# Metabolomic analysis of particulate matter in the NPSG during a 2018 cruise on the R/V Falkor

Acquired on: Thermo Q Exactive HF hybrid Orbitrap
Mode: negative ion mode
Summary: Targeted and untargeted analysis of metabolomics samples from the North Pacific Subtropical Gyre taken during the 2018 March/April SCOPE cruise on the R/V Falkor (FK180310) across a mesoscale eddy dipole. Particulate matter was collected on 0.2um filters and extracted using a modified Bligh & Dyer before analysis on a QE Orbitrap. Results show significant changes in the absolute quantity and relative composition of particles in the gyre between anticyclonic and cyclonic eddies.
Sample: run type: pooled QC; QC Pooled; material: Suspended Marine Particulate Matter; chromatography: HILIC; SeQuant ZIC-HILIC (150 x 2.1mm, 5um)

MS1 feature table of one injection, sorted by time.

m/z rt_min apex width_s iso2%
83.049 0.25 1.5e5 7 -
117.055 0.25 1.3e5 10 -
96.969 0.25 1.3e5 14 -
80.964 0.27 6.2e5 32 -
124.001 0.27 2.5e5 21 -
60.016 0.27 1.4e5 14 -
275.150 0.27 1.2e5 11 -
285.135 0.27 1.2e5 7 -
169.086 0.27 1.1e5 9 -
325.185 0.27 9.8e4 7 -
215.129 0.27 8.9e4 7 -
227.490 0.28 1.9e5 14 -
278.133 0.28 1.3e5 17 -
181.958 0.28 1.1e5 15 -
166.050 0.28 1.0e5 26 -
297.153 0.28 8.7e4 6 -
150.055 0.30 1.4e5 10 -
89.060 0.30 1.2e5 24 -
231.124 0.30 1.0e5 8 -
299.150 0.30 9.3e4 7 -
217.072 0.30 9.0e4 6 -
89.023 0.31 1.6e5 35 -
158.008 0.33 1.7e5 13 -
345.156 0.33 1.4e5 27 -
331.140 0.33 1.4e5 15 -
111.044 0.33 1.3e5 30 -
243.087 0.33 1.3e5 8 -
185.118 0.33 1.2e5 14 -
331.177 0.33 1.0e5 10 -
215.165 0.33 9.9e4 8 -
123.044 0.33 9.5e4 12 -
227.092 0.36 1.1e5 11 -
205.159 0.36 1.1e5 9 -
303.145 0.38 1.5e5 31 -
75.993 0.38 1.2e5 12 -
114.935 0.39 6.1e5 19 -
130.040 0.39 5.7e5 9 -
157.051 0.39 4.4e5 8 -
60.870 0.39 4.1e5 6 -
189.077 0.39 2.1e5 42 -
198.078 0.39 1.6e5 6 -
222.915 0.39 1.4e5 19 -
169.051 0.39 1.2e5 7 -
120.056 0.41 5.1e5 8 -
92.024 0.41 5.0e5 7 -
134.035 0.41 4.4e5 9 -
105.045 0.41 4.3e5 7 -
171.067 0.41 4.3e5 8 -
122.035 0.41 3.8e5 11 -
110.035 0.41 3.0e5 19 -
111.055 0.41 2.3e5 19 -
93.008 0.41 2.3e5 8 -
229.144 0.41 1.7e5 41 -
97.040 0.41 1.4e5 11 -
287.114 0.41 1.3e5 22 -
134.071 0.41 1.2e5 7 -
216.089 0.41 1.1e5 10 -
118.040 0.42 3.7e5 6 -
90.009 0.42 1.7e5 7 -
60.979 0.42 1.6e5 17 -
213.089 0.42 1.2e5 7 -
189.113 0.42 1.1e5 10 -
194.905 0.44 5.7e5 39 -
60.016 0.44 1.2e5 7 -
121.051 0.46 5.9e5 10 -
148.051 0.46 4.7e5 10 -
133.051 0.46 3.8e5 10 -
61.009 0.46 2.2e5 23 -
227.484 0.46 1.9e5 9 -
162.067 0.46 1.8e5 15 -
121.040 0.46 1.7e5 12 -
182.955 0.46 1.2e5 29 -
195.905 0.46 1.2e5 5 -
137.035 0.46 1.0e5 7 -
60.967 0.47 3.4e5 4 -
315.146 0.47 1.9e5 62 -
275.151 0.47 1.8e5 4 -
199.097 0.47 1.7e5 34 -
336.328 0.47 1.5e5 30 -
263.114 0.47 1.3e5 12 -
72.992 0.47 1.2e5 18 -
257.939 0.49 6.3e5 7 -
329.161 0.49 1.4e5 12 -
285.135 0.49 1.3e5 6 -
122.060 0.49 8.0e4 8 -
105.959 0.50 5.0e5 93 -
307.140 0.50 1.8e5 20 -
305.125 0.50 1.6e5 95 -
373.187 0.50 1.5e5 35 -
409.868 0.50 1.1e5 9 -
135.970 0.52 5.2e5 122 -
165.019 0.52 1.4e5 25 -
127.075 0.52 1.2e5 21 -
205.159 0.52 1.2e5 17 -
140.965 0.54 4.8e5 29 -
61.027 0.54 3.2e5 23 -
259.936 0.54 2.3e5 31 -
61.010 0.54 1.6e5 13 -
154.087 0.54 9.2e4 7 -
75.993 0.55 1.4e5 4 -
125.035 0.55 1.3e5 21 -
239.140 0.55 9.3e4 6 -
261.098 0.57 1.5e5 9 -
325.185 0.57 1.3e5 26 -
227.479 0.58 2.1e5 9 -
60.979 0.58 1.5e5 11 -
119.034 0.60 1.6e5 44 -
124.998 0.61 1.1e5 21 -
85.998 0.63 1.4e5 12 -
158.008 0.63 1.4e5 6 -
60.016 0.64 1.0e5 8 -
60.957 0.66 2.7e5 28 -
157.015 0.66 2.0e5 40 -
114.019 0.66 2.0e5 18 -
277.166 0.67 1.7e5 9 -
215.165 0.67 1.6e5 30 -
217.072 0.67 1.3e5 24 -
235.082 0.69 1.3e5 16 -
61.036 0.72 2.6e5 73 -
247.119 0.72 1.4e5 51 -
245.140 0.72 1.4e5 52 -
169.086 0.72 1.2e5 13 -
249.098 0.72 8.6e4 7 -
71.013 0.74 1.3e5 5 -
61.009 0.75 1.7e5 9 -
239.140 0.75 1.4e5 10 -
165.019 0.75 1.3e5 12 -
111.019 0.75 1.0e5 9 -
227.478 0.77 1.9e5 6 -
60.974 0.77 1.8e5 28 -
301.166 0.77 1.5e5 11 -
74.024 0.77 1.4e5 8 -
301.130 0.77 1.1e5 19 -
409.867 0.77 1.0e5 7 -
185.118 0.79 1.5e5 11 -
154.947 0.79 1.2e5 22 -
139.076 0.79 1.1e5 12 -
329.161 0.80 1.4e5 31 -
331.140 0.82 1.1e5 8 -
349.188 0.82 1.1e5 11 -
256.237 0.83 3.6e5 12 -
205.108 0.83 1.2e5 9 -
99.019 0.85 1.7e5 19 -
60.974 0.85 1.6e5 20 -
96.969 0.85 1.3e5 15 -
283.119 0.85 1.0e5 7 -
260.122 0.87 1.2e5 27 -
101.060 0.88 3.9e5 97 -
303.145 0.88 1.7e5 15 -
105.045 0.90 6.1e5 7 -
171.067 0.90 5.9e5 5 -
130.040 0.90 5.8e5 9 -
134.035 0.90 5.3e5 5 -
121.051 0.90 5.2e5 6 -
92.024 0.90 4.9e5 7 -
157.051 0.90 4.8e5 8 -
118.040 0.90 4.7e5 8 -
147.067 0.90 4.5e5 4 -
136.051 0.90 4.2e5 7 -
133.051 0.90 4.1e5 8 -
163.062 0.90 3.4e5 13 -
186.078 0.90 3.3e5 7 -
162.067 0.90 2.6e5 12 -
144.056 0.90 2.0e5 8 -
111.055 0.90 1.9e5 13 -
114.019 0.90 1.9e5 23 -
146.035 0.90 1.7e5 7 -
217.072 0.90 1.6e5 9 -
111.019 0.90 1.1e5 5 -
93.008 0.90 1.1e5 16 -
185.118 0.90 1.1e5 14 -
225.113 0.90 9.6e4 9 -
125.035 0.90 9.5e4 10 -
227.472 0.91 2.1e5 29 -
138.066 0.91 2.0e5 15 -
60.016 0.91 1.8e5 45 -
97.040 0.91 1.7e5 10 -
75.993 0.91 1.3e5 27 -
191.092 0.91 1.2e5 10 -
182.955 0.91 9.2e4 5 -
367.883 0.93 3.1e5 17 -
229.144 0.93 1.6e5 17 -
122.060 0.93 9.8e4 14 -
145.983 0.94 5.5e5 36 -
824.728 0.94 1.1e5 8 -
184.968 0.96 5.6e5 41 -
206.950 0.96 2.9e5 21 -
283.907 0.96 1.5e5 12 -
74.024 0.96 1.4e5 12 -
336.889 0.96 1.4e5 14 -
61.027 0.97 2.8e5 11 -
149.994 0.97 2.7e5 138 -
336.328 0.97 1.4e5 46 -
263.114 0.97 1.3e5 35 -
277.166 0.97 9.7e4 8 -
268.925 0.99 6.0e5 32 -
440.861 0.99 3.5e5 20 -
560.876 0.99 2.5e5 69 -
200.173 0.99 1.7e5 57 -
546.825 0.99 1.4e5 18 -
